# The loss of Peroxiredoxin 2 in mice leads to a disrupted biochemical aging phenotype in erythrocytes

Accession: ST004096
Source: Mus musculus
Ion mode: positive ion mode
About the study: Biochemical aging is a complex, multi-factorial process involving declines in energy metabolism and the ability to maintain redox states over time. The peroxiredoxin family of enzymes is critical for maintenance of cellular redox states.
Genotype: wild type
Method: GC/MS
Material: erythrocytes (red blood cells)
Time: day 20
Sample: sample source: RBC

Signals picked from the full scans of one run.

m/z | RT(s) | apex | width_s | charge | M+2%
184.2 | 182 | 3.7e6 | 1 | - | -
183.3 | 182 | 1.8e6 | 2 | - | -
236.6 | 182 | 1.4e6 | 1 | - | -
254.1 | 182 | 6.0e5 | 1 | - | -
185.0 | 182 | 7.1e6 | 1 | - | -
125.1 | 182 | 3.2e5 | 2 | - | -
220.6 | 183 | 6.0e5 | 1 | - | -
221.1 | 183 | 6.4e7 | 1 | 1 | 11
205.1 | 183 | 6.0e6 | 1 | 1 | -
219.8 | 183 | 3.0e6 | 1 | - | -
95.1 | 183 | 1.2e6 | 1 | - | -
218.3 | 183 | 8.6e5 | 1 | - | -
71.9 | 185 | 5.0e6 | 3 | - | -
130.3 | 187 | 1.6e6 | 2 | - | -
66.1 | 187 | 3.5e5 | 1 | - | -
130.1 | 187 | 3.8e6 | 2 | - | -
144.2 | 187 | 1.3e6 | 1 | - | -
151.1 | 189 | 1.2e6 | 1 | - | -
244.1 | 189 | 4.4e5 | 1 | - | -
187.4 | 189 | 4.5e5 | 3 | - | -
71.5 | 190 | 6.5e5 | 2 | - | -
146.1 | 191 | 8.1e5 | 1 | - | -
131.1 | 191 | 6.7e5 | 1 | - | -
183.2 | 191 | 3.1e5 | 1 | 1 | 19
147.1 | 191 | 7.2e6 | 1 | 1 | 10
153.0 | 191 | 4.6e6 | 1 | 1 | -
155.0 | 191 | 1.6e6 | 1 | 1 | 7
66.1 | 191 | 9.5e5 | 1 | - | -
181.1 | 191 | 7.0e5 | 1 | 1 | -
93.0 | 191 | 3.8e5 | 1 | - | -
146.4 | 191 | 4.5e5 | 4 | - | -
60.1 | 191 | 3.2e5 | 1 | - | -
89.1 | 192 | 8.6e5 | 1 | 1 | -
56.1 | 192 | 4.4e5 | 1 | - | -
116.1 | 192 | 7.2e5 | 1 | - | -
149.1 | 197 | 6.9e5 | 1 | - | -
151.1 | 197 | 4.3e5 | 1 | - | -
56.1 | 198 | 9.8e5 | 1 | - | -
69.1 | 198 | 7.4e5 | 1 | - | -
144.2 | 198 | 5.2e5 | 1 | - | -
89.1 | 198 | 1.4e6 | 2 | 1 | 6
204.2 | 198 | 4.7e5 | 2 | 1 | -
100.1 | 198 | 3.5e5 | 2 | - | -
59.1 | 199 | 4.8e5 | 2 | - | -
143.1 | 201 | 4.5e5 | 2 | - | -
188.2 | 202 | 1.1e6 | 2 | - | -
203.2 | 202 | 1.0e6 | 1 | 1 | 12
145.9 | 202 | 3.1e5 | 2 | - | -
147.1 | 202 | 1.0e7 | 1 | 1 | 8
66.0 | 202 | 9.7e5 | 1 | - | -
146.2 | 202 | 6.3e5 | 2 | - | -
145.4 | 202 | 5.0e5 | 2 | - | -
131.0 | 202 | 4.8e5 | 1 | - | -
114.1 | 202 | 4.5e5 | 1 | - | -
202.7 | 202 | 3.4e5 | 2 | - | -
120.0 | 203 | 3.3e5 | 1 | 1 | 8
170.1 | 203 | 3.9e5 | 1 | 1 | -
58.1 | 203 | 9.6e6 | 1 | - | -
101.1 | 203 | 8.3e6 | 1 | - | -
86.1 | 203 | 3.8e6 | 1 | 1 | 1
56.1 | 203 | 9.6e5 | 2 | - | -
57.1 | 203 | 6.8e5 | 2 | - | -
72.0 | 204 | 3.0e6 | 2 | - | -
85.1 | 204 | 3.8e5 | 2 | - | -
115.2 | 204 | 5.2e5 | 2 | - | -
157.1 | 204 | 3.7e5 | 2 | - | -
73.0 | 205 | 2.8e7 | 1 | 1 | 24
70.0 | 205 | 2.1e7 | 1 | 1 | -
144.1 | 205 | 1.2e7 | 1 | 1 | 4
159.1 | 205 | 7.9e6 | 1 | 1 | 4
116.1 | 205 | 5.6e6 | 1 | 1 | 4
102.1 | 205 | 4.7e6 | 1 | 1 | 4
69.1 | 205 | 3.3e6 | 1 | - | -
158.2 | 205 | 3.0e6 | 2 | - | -
59.1 | 205 | 1.9e6 | 1 | - | -
100.1 | 205 | 1.3e6 | 2 | - | -
143.1 | 205 | 1.3e6 | 2 | - | -
68.1 | 205 | 1.2e6 | 2 | - | -
64.6 | 205 | 5.9e5 | 1 | - | -
55.1 | 205 | 5.9e5 | 1 | - | -
61.0 | 205 | 5.6e5 | 2 | 1 | -
131.1 | 205 | 4.7e5 | 1 | - | -
54.1 | 205 | 4.6e5 | 2 | - | -
60.1 | 205 | 4.5e5 | 1 | - | -
157.8 | 205 | 1.3e6 | 2 | - | -
130.1 | 207 | 3.8e6 | 1 | 1 | 4
158.1 | 207 | 8.1e5 | 1 | - | -
129.1 | 207 | 4.7e5 | 2 | - | -
173.2 | 210 | 2.0e6 | 2 | - | -
172.4 | 210 | 8.5e5 | 1 | - | -
174.2 | 210 | 2.2e7 | 1 | 1 | 8
100.0 | 210 | 1.8e7 | 1 | 1 | 5
73.0 | 210 | 1.6e7 | 1 | 1 | -
59.1 | 210 | 5.8e6 | 1 | 1 | 3
86.1 | 210 | 3.8e6 | 1 | 1 | 5
130.0 | 210 | 2.3e6 | 1 | - | -
189.2 | 210 | 1.0e6 | 1 | - | -
117.1 | 210 | 9.7e5 | 1 | 1 | 13
131.1 | 210 | 8.2e5 | 1 | - | -
114.1 | 210 | 6.7e5 | 2 | - | -
116.0 | 210 | 4.7e5 | 1 | - | -
85.1 | 210 | 4.5e5 | 2 | - | -
171.7 | 210 | 4.1e5 | 1 | - | -
115.1 | 210 | 3.2e5 | 1 | - | -
99.1 | 210 | 8.5e5 | 2 | - | -
58.1 | 210 | 6.6e5 | 1 | - | -
56.1 | 211 | 1.3e7 | 1 | 1 | -
71.1 | 211 | 6.0e6 | 1 | - | -
113.1 | 211 | 5.1e6 | 1 | - | -
70.1 | 211 | 2.4e6 | 1 | - | -
54.1 | 211 | 7.6e5 | 1 | - | -
55.1 | 211 | 7.2e5 | 1 | - | -
112.1 | 211 | 6.8e5 | 1 | - | -
68.1 | 211 | 3.3e5 | 1 | - | -
163.0 | 212 | 1.1e6 | 1 | - | -
170.2 | 213 | 3.5e5 | 1 | - | -
171.1 | 213 | 2.8e6 | 1 | - | -
172.2 | 213 | 6.6e5 | 2 | - | -
72.1 | 213 | 6.3e6 | 2 | - | -
142.3 | 213 | 2.2e6 | 2 | - | -
173.2 | 213 | 7.4e5 | 2 | 1 | -
99.2 | 213 | 6.2e5 | 1 | - | -
73.0 | 214 | 8.5e7 | 1 | 1 | 3
144.1 | 214 | 7.2e7 | 1 | 1 | 4
158.1 | 214 | 2.3e7 | 1 | 1 | 4
59.1 | 214 | 1.0e7 | 1 | 1 | 3
142.8 | 214 | 5.4e6 | 1 | - | -
70.0 | 214 | 4.9e6 | 1 | - | -
102.1 | 214 | 4.6e6 | 1 | 1 | 3
100.1 | 214 | 3.9e6 | 1 | - | -
86.1 | 214 | 2.2e6 | 1 | - | -
58.1 | 214 | 2.1e6 | 1 | - | -
98.1 | 214 | 2.0e6 | 1 | - | -
56.1 | 214 | 1.9e6 | 1 | - | -
57.1 | 214 | 1.9e6 | 1 | - | -
157.1 | 214 | 1.8e6 | 1 | - | -
71.1 | 214 | 1.8e6 | 1 | - | -
114.1 | 214 | 1.7e6 | 1 | - | -
55.1 | 214 | 1.3e6 | 1 | - | -
141.9 | 214 | 1.1e6 | 2 | - | -
128.1 | 214 | 1.1e6 | 1 | - | -
156.2 | 214 | 1.0e6 | 1 | - | -
84.1 | 214 | 1.0e6 | 1 | - | -
101.2 | 214 | 1.0e6 | 1 | - | -
64.6 | 214 | 8.8e5 | 1 | 1 | -
116.1 | 214 | 7.4e5 | 1 | 1 | 6
69.1 | 214 | 6.3e5 | 1 | - | -
141.1 | 214 | 5.7e5 | 1 | - | -
130.2 | 214 | 4.6e5 | 1 | - | -
87.1 | 214 | 4.3e5 | 1 | - | -
115.1 | 214 | 4.2e5 | 1 | - | -
85.1 | 214 | 3.8e5 | 1 | - | -
54.1 | 214 | 3.7e5 | 1 | - | -
68.1 | 214 | 3.4e5 | 1 | - | -
53.1 | 214 | 3.1e5 | 1 | - | -
72.0 | 219 | 5.0e6 | 1 | - | -
87.1 | 219 | 3.9e6 | 1 | 1 | -
58.1 | 219 | 2.7e6 | 1 | - | -
74.1 | 219 | 7.8e5 | 2 | - | -
55.1 | 219 | 4.4e5 | 1 | - | -
71.1 | 220 | 3.3e5 | 2 | - | -
130.1 | 220 | 4.1e6 | 1 | 1 | 5
158.2 | 220 | 9.4e5 | 1 | - | -
59.1 | 220 | 6.3e5 | 1 | 1 | -
116.2 | 220 | 3.2e5 | 1 | - | -
129.4 | 220 | 3.1e5 | 2 | - | -
281.1 | 222 | 1.9e6 | 1 | 1 | 20
86.1 | 222 | 5.6e6 | 1 | 1 | 1
58.1 | 222 | 8.3e5 | 1 | - | -
85.1 | 222 | 4.8e5 | 2 | - | -
56.1 | 222 | 3.5e5 | 1 | - | -
219.9 | 223 | 1.0e6 | 1 | - | -
218.9 | 223 | 3.8e5 | 2 | - | -
71.6 | 223 | 3.3e5 | 2 | - | -
221.1 | 223 | 2.0e7 | 1 | 1 | 11
73.0 | 223 | 2.0e7 | 1 | 1 | 5
263.2 | 223 | 2.4e6 | 1 | 1 | 17
205.1 | 223 | 1.9e6 | 1 | - | -
220.4 | 223 | 1.8e6 | 2 | - | -
133.0 | 223 | 1.7e6 | 1 | 1 | 7
147.1 | 223 | 1.6e6 | 1 | 1 | 15
175.1 | 223 | 1.3e6 | 1 | 1 | 10
72.1 | 223 | 1.1e6 | 1 | - | -
207.1 | 223 | 1.1e6 | 3 | - | -
191.1 | 223 | 1.1e6 | 1 | - | -
189.2 | 223 | 9.8e5 | 1 | - | -
262.2 | 223 | 7.7e5 | 1 | - | -
206.2 | 223 | 5.5e5 | 1 | - | -
59.0 | 223 | 5.4e5 | 1 | - | -
174.2 | 223 | 5.2e5 | 1 | - | -
131.1 | 223 | 5.0e5 | 1 | - | -
71.1 | 223 | 3.5e5 | 2 | - | -
115.0 | 223 | 3.4e5 | 1 | - | -
117.1 | 223 | 3.2e5 | 1 | - | -
58.1 | 233 | 1.8e7 | 1 | 1 | -
72.1 | 233 | 4.9e6 | 2 | - | -
115.1 | 233 | 2.6e6 | 2 | 1 | -
56.1 | 233 | 2.2e6 | 1 | - | -
183.2 | 233 | 2.1e6 | 1 | 1 | -
198.2 | 233 | 8.8e5 | 1 | - | -
